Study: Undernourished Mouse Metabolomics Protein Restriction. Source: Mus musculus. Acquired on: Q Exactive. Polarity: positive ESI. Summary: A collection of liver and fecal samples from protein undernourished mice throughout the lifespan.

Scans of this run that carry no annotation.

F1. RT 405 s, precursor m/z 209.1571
#mz,Height
209.1569,100
57.0710,17
153.0935,10
125.0982,4
193.1254,3
68.9982,3
69.0711,2
107.0872,2
167.1088,2
135.0825,2
83.0868,1
93.0712,1
83.0505,1
81.0185,1
116.1294,1
105.0721,1
136.0899,1
113.9807,1

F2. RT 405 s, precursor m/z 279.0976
#mz,Height
279.0975,100
149.0257,49
219.0603,40
201.0493,27
81.0712,8
173.0546,8
204.0472,7
67.0554,5
124.0887,4
95.0867,3
156.0138,3
109.1030,3
57.0710,3
92.0510,2
211.7720,2
197.1679,2
91.0554,2
81.9032,2

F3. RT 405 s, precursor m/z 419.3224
#mz,Height
71.0867,100
149.0257,80
85.1026,54
57.0710,47
127.1502,10
401.3498,6
149.0980,6
121.0304,5
175.0099,5
135.1122,5
332.0233,5
167.0363,5

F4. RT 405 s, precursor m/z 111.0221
#mz,Height
88.0056,100
97.0111,54
70.0663,19
79.0000,8
87.0053,7

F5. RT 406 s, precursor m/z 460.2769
#mz,Height
119.0874,100
135.0826,21
107.0872,13
415.2171,8
69.0346,5
91.0556,4
281.1419,3

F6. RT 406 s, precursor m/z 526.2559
#mz,Height
197.0840,100
149.0985,18
81.0711,17
189.1300,14
154.0653,13
95.0870,13
126.0240,13
427.3651,8
151.0777,8
109.1028,8
165.0937,7
182.0598,7
107.0876,7
93.0716,7
142.0288,7
237.1158,7
123.1189,6
55.0553,5

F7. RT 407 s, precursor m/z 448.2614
#mz,Height
133.0669,100
91.0557,61
122.0290,60
67.0554,49
79.0554,43
105.0716,40
117.0716,40
81.0712,34
119.0876,32
93.0714,30
129.0719,27
131.0877,26
95.0870,24
143.0875,19
107.0873,16
133.1030,15
121.1031,14
151.0774,13

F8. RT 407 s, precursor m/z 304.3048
#mz,Height
304.3043,100
91.0556,98
58.0663,37
212.2399,23
113.0611,18
260.1384,4
73.9594,4
55.0560,3

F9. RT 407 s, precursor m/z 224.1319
#mz,Height
224.1314,100
93.0713,69
165.0571,38
121.0667,25
79.0554,22
113.9655,21
91.0557,19
58.0662,12
159.9718,9
141.9610,9
60.0820,7
119.0511,7
200.9767,6
155.9778,6
177.9590,4
95.0506,4
56.9433,3
97.9702,3

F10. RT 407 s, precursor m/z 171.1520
#mz,Height
89.0723,100
72.0455,96
171.1519,95
83.0869,28
55.0554,24
100.1138,5
78.0834,3

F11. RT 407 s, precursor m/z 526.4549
#mz,Height
197.0839,100
149.0986,23
81.0711,15
154.0647,13
95.0870,12
151.0779,12
189.1306,10
126.0242,10
169.0884,10
93.0713,9
123.1188,8
182.0602,7
165.0935,6
105.0717,6
109.1030,5
237.1143,5
69.0710,5
107.0872,5

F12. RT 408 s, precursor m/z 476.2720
#mz,Height
133.0669,100
119.0875,84
135.0825,21
297.1373,16
107.0870,16
69.0348,11
279.1270,9
105.0715,9
343.2695,9
415.2152,8
151.0779,7
262.7321,6
95.0870,6
133.1031,6
231.7471,6
135.8898,6
94.0576,6
60.0518,5

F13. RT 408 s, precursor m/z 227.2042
#mz,Height
109.1029,100
95.0870,86
151.1505,78
69.0710,71
191.1827,56
121.1031,50
149.1345,37
123.1189,32
81.0712,30
83.0869,28
135.1189,27
107.0871,25
55.0553,24
85.0661,20
119.9771,20
209.1565,18
67.0553,18
163.9678,18

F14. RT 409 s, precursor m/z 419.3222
#mz,Height
71.0867,100
149.0258,96
57.0711,63
85.1025,61
242.8640,6
329.0416,6
401.3441,6
127.1499,6
282.2270,6
189.0406,6
248.7890,5
197.9996,5
64.9191,4
64.9524,4

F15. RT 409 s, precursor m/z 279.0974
#mz,Height
279.0975,100
149.0258,42
219.0603,40
201.0493,26
204.0473,6
124.0887,5
173.0539,5
108.0460,5
67.0553,4
81.0711,4
156.0127,3
95.0868,3
242.9485,2
79.0556,2

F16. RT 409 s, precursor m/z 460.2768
#mz,Height
119.0874,100
135.0826,20
107.0872,13
415.2175,7
69.0346,4
281.1419,4
91.0556,3

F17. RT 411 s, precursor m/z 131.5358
#mz,Height
86.0977,100
88.0056,95
97.0110,38
115.9660,15
69.0710,7
89.1169,5
116.9736,4
88.1134,3

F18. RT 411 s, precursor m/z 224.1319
#mz,Height
224.1314,100
93.0713,69
165.0573,35
121.0667,24
79.0554,23
113.9654,22
91.0557,18
58.0663,13
141.9608,11
159.9719,10
155.9772,9
60.0818,9
119.0509,8
200.9756,7
97.9701,5
131.9764,5
95.0506,4
56.9433,4

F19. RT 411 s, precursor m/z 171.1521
#mz,Height
72.0455,100
171.1518,94
89.0723,79
83.0868,27
55.0554,22

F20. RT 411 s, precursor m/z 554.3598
#mz,Height
151.0777,100
126.0240,48
191.1097,27
123.0824,13
95.0870,12
189.1305,12
205.1258,9
175.1141,8
429.3429,7
81.0711,7
109.1029,7
411.3332,6
69.0711,6
83.0868,6
404.2910,5
165.0934,5
55.0554,5
67.0554,5

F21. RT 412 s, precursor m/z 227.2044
#mz,Height
109.1030,100
95.0871,92
69.0710,78
121.1032,61
151.1508,53
191.1824,51
123.1189,37
83.0869,31
107.0872,30
81.0712,30
149.1349,29
119.9773,29
55.0554,24
135.1190,22
67.0554,21
93.0713,20
118.9693,19
163.9677,19

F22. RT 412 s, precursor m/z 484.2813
#mz,Height
151.0777,100
126.0240,36
191.1094,23
95.0871,14
359.2622,11
123.0824,11
175.1144,8
466.2688,6
341.2525,6
67.0554,5
177.0938,5
69.0710,5
346.2106,4
189.1305,4
334.2090,4
205.1259,4
55.0553,3
81.0712,3

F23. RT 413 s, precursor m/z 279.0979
#mz,Height
279.0971,100
149.0256,54
219.0603,35
201.0495,28
173.0540,6
204.0471,6
81.0711,5
92.0508,4
67.0553,4
95.0501,4
124.0890,3
108.0457,3
156.0142,3
95.0868,3
117.0724,2
121.1028,2
126.9448,2

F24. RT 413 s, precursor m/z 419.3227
#mz,Height
71.0866,100
149.0257,91
57.0709,51
85.1024,49
127.1502,8
279.1854,6
291.0263,6
57.9874,5

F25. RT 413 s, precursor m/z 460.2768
#mz,Height
119.0875,100
107.0872,19
135.0828,18
415.2177,5
149.0989,5
69.0347,4
165.0935,4
281.1429,4
91.0555,3

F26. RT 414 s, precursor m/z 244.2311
#mz,Height
227.2042,100
191.1823,52
95.0869,51
109.1027,43
69.0710,37
121.1033,31
151.1502,29
149.1344,28
123.1185,27
81.0711,18
83.0868,18
107.0872,14
135.1192,14
93.0711,13
55.0553,10
85.0663,10
209.1935,8
67.0553,7

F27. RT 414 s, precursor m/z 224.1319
#mz,Height
224.1315,100
93.0713,64
165.0574,32
79.0554,24
121.0668,21
91.0557,18
113.9654,18
58.0663,12
159.9718,12
141.9606,10
60.0819,8
119.0507,7
155.9778,6
56.9433,6
200.9754,5
72.9383,4
95.0505,4
105.0465,3

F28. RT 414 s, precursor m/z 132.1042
#mz,Height
86.0977,100
88.0056,51
89.0033,33
97.0111,19
98.0089,12
115.9661,9
69.0709,6
116.9738,3
117.9614,3
79.0001,3

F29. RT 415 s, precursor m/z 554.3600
#mz,Height
151.0777,100
126.0240,54
191.1097,24
123.0822,12
95.0869,10
175.1148,9
189.1303,9
429.3429,9
205.1252,8
69.0709,8
416.2886,6
411.3326,5
536.3472,5
177.0934,5
404.2865,5
55.0554,4
109.1028,4
67.0553,4

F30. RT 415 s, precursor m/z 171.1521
#mz,Height
171.1518,100
72.0455,96
89.0723,94
83.0868,25
55.0554,23
99.0774,4
155.8926,3

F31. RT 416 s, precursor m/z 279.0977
#mz,Height
279.0974,100
219.0601,46
149.0258,45
201.0494,27
173.0546,7
204.0470,7
124.0890,6
156.0134,4
57.0710,3
92.0509,3
108.0457,3
81.0710,3
187.0704,3
67.0019,2
137.0769,2

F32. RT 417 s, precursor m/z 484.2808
#mz,Height
151.0777,100
126.0240,32
191.1097,26
359.2638,12
95.0870,11
123.0823,9
283.0346,6
69.0710,6
81.0710,6
83.0871,5
86.0636,5
175.1151,5
55.0555,5
177.0941,4
97.1027,4
97.1157,4
72.0943,4
103.1191,4

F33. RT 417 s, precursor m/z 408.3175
#mz,Height
355.2683,100
373.2795,56
337.2573,34
408.3186,16
147.1192,12
93.0713,11
107.0872,11
159.1194,11
133.1033,10
213.1671,10
81.0712,9
211.1511,9
121.1030,9
145.1038,8
119.0878,8
95.0870,7
319.2465,7
135.1190,7

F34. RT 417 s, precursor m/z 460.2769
#mz,Height
119.0874,100
135.0826,22
107.0873,13
165.0937,9
69.0347,6
415.2170,5
149.0985,4
81.0713,4
95.0870,3

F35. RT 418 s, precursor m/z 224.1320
#mz,Height
224.1315,100
93.0714,69
165.0574,40
79.0555,25
121.0667,22
113.9656,21
91.0556,18
159.9716,16
58.0662,13
141.9608,13
60.0819,11
97.9702,8
155.9770,6
95.0506,5
119.0512,5
200.9757,5
131.9764,5
177.9597,4

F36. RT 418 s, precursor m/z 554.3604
#mz,Height
151.0777,100
126.0239,47
191.1097,25
95.0870,11
189.1299,9
123.0823,9
175.1143,9
429.3426,8
69.0711,7
205.1259,7
55.0553,6
416.2890,6
404.2894,5
536.3478,5
81.0711,5
177.0936,5
83.0868,4
67.0554,4

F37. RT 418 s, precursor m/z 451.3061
#mz,Height
179.0512,100
81.0711,75
76.0227,67
162.0244,67
95.0870,33
116.0183,26
69.0710,24
121.1029,18
93.0715,18
109.1030,18
107.0874,16
149.1348,13
67.0554,12
144.0135,12
123.1187,12
79.0555,10
58.9961,9
135.1188,6

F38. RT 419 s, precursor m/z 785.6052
#mz,Height
357.2839,100
81.0711,17
95.0870,15
339.2732,13
135.1189,13
107.0872,13
121.1031,12
93.0713,11
109.1029,10
147.1191,10
133.1033,10
215.1825,9
161.1350,9
119.0874,9
105.0715,8
149.1349,8
175.1509,6
67.0554,6

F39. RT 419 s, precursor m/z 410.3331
#mz,Height
357.2838,100
81.0713,17
95.0870,16
107.0872,12
121.1031,12
339.2736,11
215.1830,11
135.1189,9
119.0875,9
109.1028,9
161.1350,9
147.1191,9
93.0713,8
105.0712,8
149.1349,8
133.1034,8
67.0554,7
163.1509,6

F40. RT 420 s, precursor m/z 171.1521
#mz,Height
72.0455,100
171.1519,94
89.0723,92
55.0554,25
83.0868,24
100.1136,5

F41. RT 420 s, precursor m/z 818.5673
#mz,Height
285.2462,100
426.2683,74
408.2581,40
62.0611,30
57.0710,23
71.0866,20
254.2515,11
95.0872,10
85.1024,8
285.2764,8
365.2102,7
212.2400,7
189.8478,7
719.0347,7
663.5007,7
375.8383,6
97.1024,6
67.0553,6

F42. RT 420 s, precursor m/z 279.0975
#mz,Height
279.0973,100
219.0603,40
149.0257,36
201.0495,24
204.0459,5
124.0890,5
173.0545,5
81.0710,4
108.0459,3
67.0554,3
92.0507,2
91.0554,2
171.0385,2
86.9745,2
199.9968,2

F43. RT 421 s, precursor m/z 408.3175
#mz,Height
355.2684,100
373.2785,47
337.2575,33
408.3164,15
81.0711,13
93.0714,12
149.0982,11
319.2472,10
107.0872,10
145.1025,9
133.1032,9
119.0874,9
105.0713,8
159.1192,8
95.0869,8
147.1190,8
121.1032,8
213.1667,8

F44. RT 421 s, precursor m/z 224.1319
#mz,Height
224.1317,100
93.0714,69
165.0573,33
113.9656,27
79.0554,21
121.0668,19
91.0557,19
159.9718,18
58.0663,14
141.9608,13
97.9702,9
60.0819,9
119.0512,8
200.9764,6
155.9768,6
72.9382,5
131.9764,5
177.9592,4

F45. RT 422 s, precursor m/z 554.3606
#mz,Height
151.0778,100
126.0240,47
191.1098,23
95.0869,12
175.1147,11
123.0824,11
189.1306,10
69.0710,9
81.0711,8
429.3405,7
416.2872,6
205.1257,6
109.1028,5
79.0554,5
67.0555,5
57.0711,4
536.3474,4
135.0826,4

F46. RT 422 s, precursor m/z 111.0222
#mz,Height
88.0056,100
97.0112,54
70.0661,15
87.0054,5
78.9999,4
98.0092,4
83.0618,3

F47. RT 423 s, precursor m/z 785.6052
#mz,Height
357.2839,100
95.0870,12
81.0711,12
339.2733,11
107.0872,10
135.1189,9
109.1029,8
93.0713,7
147.1191,7
121.1031,7
133.1032,7
215.1825,6
149.1349,6
119.0874,6
161.1349,6
105.0715,5
175.1508,5
375.2948,5

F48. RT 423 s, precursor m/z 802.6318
#mz,Height
357.2840,100
375.2945,13
410.3324,12
81.0711,9
95.0869,8
109.1028,8
121.1031,7
339.2748,7
133.1034,7
161.1353,6
107.0872,6
135.1189,6
215.1830,6
119.0874,5
195.1410,5
321.2610,5
175.1510,4
275.2049,4

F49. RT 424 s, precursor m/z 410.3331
#mz,Height
357.2841,100
339.2735,15
95.0869,13
81.0711,12
107.0872,12
93.0713,12
109.1029,10
105.0717,10
121.1029,8
135.1188,8
147.1190,8
215.1834,8
119.0872,8
149.1345,7
133.1032,7
149.0988,7
67.0552,7
187.1513,6

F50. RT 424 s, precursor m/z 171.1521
#mz,Height
72.0456,100
171.1519,89
89.0723,87
83.0869,29
55.0554,20
100.1136,8
168.8177,3
126.8608,3

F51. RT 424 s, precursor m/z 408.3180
#mz,Height
149.0984,100
373.2804,23
355.2679,17
189.1297,9
93.0713,7
337.2594,6
121.1032,6
81.0712,6
105.8904,6
338.3912,5
112.9427,5
105.0722,5
95.0874,4

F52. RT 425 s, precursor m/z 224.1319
#mz,Height
224.1317,100
93.0714,69
165.0572,40
113.9656,33
121.0667,25
79.0555,23
91.0557,20
159.9716,18
141.9609,17
58.0663,13
119.0510,9
97.9702,9
60.0820,8
155.9768,7
200.9754,7
56.9433,7
72.9381,6
131.9764,6

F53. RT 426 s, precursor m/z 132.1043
#mz,Height
86.0977,100
88.0056,57
89.0033,33
97.0112,25
98.0088,14
115.9658,10
69.0709,7
79.0002,3

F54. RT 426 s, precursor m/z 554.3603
#mz,Height
151.0778,100
126.0239,48
191.1095,22
189.1302,12
95.0872,12
123.0826,12
175.1149,10
429.3415,10
142.0287,8
69.0712,7
81.0711,7
109.1033,6
205.1261,6
108.0132,5
416.2878,5
161.0986,4
93.0717,4
404.2918,4

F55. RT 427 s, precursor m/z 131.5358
#mz,Height
86.0977,100
88.0056,90
97.0111,47
115.9658,17
89.1166,7
78.9999,7
116.9739,5
69.0712,5
87.0055,4
88.1136,4
106.0165,3

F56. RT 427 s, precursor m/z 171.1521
#mz,Height
72.0456,100
171.1519,98
89.0723,85
83.0869,28
55.0554,24
100.1136,8
78.0649,4

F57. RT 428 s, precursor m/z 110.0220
#mz,Height
87.0054,100
78.0000,22
96.0109,5
88.0059,3

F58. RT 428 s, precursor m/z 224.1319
#mz,Height
224.1316,100
93.0714,73
113.9656,43
165.0573,39
121.0668,23
159.9718,22
79.0554,22
91.0556,19
141.9609,16
58.0663,14
60.0819,9
97.9705,9
56.9434,8
72.9383,8
155.9768,8
119.0511,8
200.9760,7
131.9764,7

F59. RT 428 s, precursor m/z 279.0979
#mz,Height
279.0975,100
149.0259,41
219.0602,36
201.0493,27
124.0889,8
173.0542,7
204.0471,6
95.0871,5
57.0710,4
92.0508,4
67.0553,3
81.0711,3
91.0556,3
108.0456,2
115.1512,2
57.0681,2

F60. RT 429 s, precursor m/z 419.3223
#mz,Height
71.0867,100
149.0259,99
57.0710,61
85.1025,46
149.0981,9
410.8361,7
412.0522,7
52.9504,6
58.0627,5

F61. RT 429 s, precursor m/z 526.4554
#mz,Height
149.0985,100
197.0838,18
341.3095,12
427.3632,11
88.0407,10
81.0711,9
409.3531,5
123.1189,4
95.0872,4
98.9864,4
57.0711,4
109.1033,3
69.0710,3
155.0127,3
189.1295,3

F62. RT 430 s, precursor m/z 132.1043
#mz,Height
86.0978,100
88.0056,62
89.0034,38
97.0111,27
98.0089,20
115.9659,10
117.9614,6
69.0710,5
79.0000,4
116.9737,3

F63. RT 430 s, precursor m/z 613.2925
#mz,Height
462.2744,100
126.0240,70
480.2851,61
498.2953,41
337.2574,34
319.2464,21
209.1354,20
516.3073,18
227.1476,16
208.0674,14
159.1193,13
199.1511,13
157.1040,12
213.1674,11
81.0711,11
145.1036,8
171.1191,8
119.0876,8

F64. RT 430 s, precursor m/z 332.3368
#mz,Height
91.0557,100
332.3358,91
58.0662,31
240.2723,21
203.1307,5
259.1938,5
69.0709,4
121.1031,3
139.1140,3

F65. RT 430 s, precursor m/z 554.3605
#mz,Height
151.0778,100
126.0240,57
191.1087,21
175.1151,11
123.0826,11
95.0870,10
142.0287,8
189.1299,7
429.3434,7
81.0713,7
109.1031,7
135.0822,6
149.0984,6
108.0128,6
119.0396,5
177.0938,5
275.7440,5
55.0554,5

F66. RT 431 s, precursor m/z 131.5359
#mz,Height
86.0977,100
88.0056,92
97.0111,40
115.9659,13
116.9742,5
89.1168,5
79.0000,5
69.0710,5
88.1134,4

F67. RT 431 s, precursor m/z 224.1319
#mz,Height
224.1316,100
93.0714,70
113.9656,46
165.0573,39
141.9610,26
159.9717,26
121.0667,24
79.0555,23
91.0557,20
58.0662,15
97.9703,12
200.9758,10
155.9774,10
60.0820,9
131.9765,8
72.9384,8
56.9434,8
119.0510,6

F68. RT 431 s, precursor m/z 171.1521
#mz,Height
171.1520,100
89.0723,95
72.0455,91
83.0867,27
55.0554,22
100.1135,5
122.9181,3
116.0221,3
66.9413,3

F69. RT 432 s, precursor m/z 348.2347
#mz,Height
165.0936,100
348.2346,87
164.0852,32
137.0982,18
136.0905,10
121.0660,9
205.1255,9
330.2188,7
109.1027,7
256.0916,6
263.2278,6
271.8009,6
122.0745,6
263.3094,5
64.0554,5
53.0753,5

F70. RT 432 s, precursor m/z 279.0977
#mz,Height
279.0974,100
149.0257,50
219.0603,40
201.0494,31
204.0470,6
124.0890,6
108.0462,6
173.0544,5
156.0140,4
92.0507,4
81.0712,3
170.8219,3
242.1682,3
57.0710,2
105.0711,2

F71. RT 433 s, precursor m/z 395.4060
#mz,Height
84.0821,100
395.4053,89
58.0663,53
123.1188,32
81.0711,17
256.2686,6
322.3165,5
378.3789,5
57.0710,4

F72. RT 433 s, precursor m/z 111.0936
#mz,Height
111.0934,100
88.0056,35
70.0662,27
97.0111,16
89.0033,4
94.0666,3
87.0052,2
68.0506,2
98.0089,2
69.0457,2
83.0617,2
84.0822,1

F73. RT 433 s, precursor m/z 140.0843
#mz,Height
116.9738,100
57.9358,25
58.0663,21
98.0726,11
83.0616,10
71.0613,5
117.9813,5
70.0664,5
55.0302,5
98.9631,4
109.0459,4
135.8345,4
51.9795,4

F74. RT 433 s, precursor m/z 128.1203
#mz,Height
111.0934,100
70.0663,51
85.0774,17
128.1204,11
58.0663,8
86.0613,6
59.0614,5
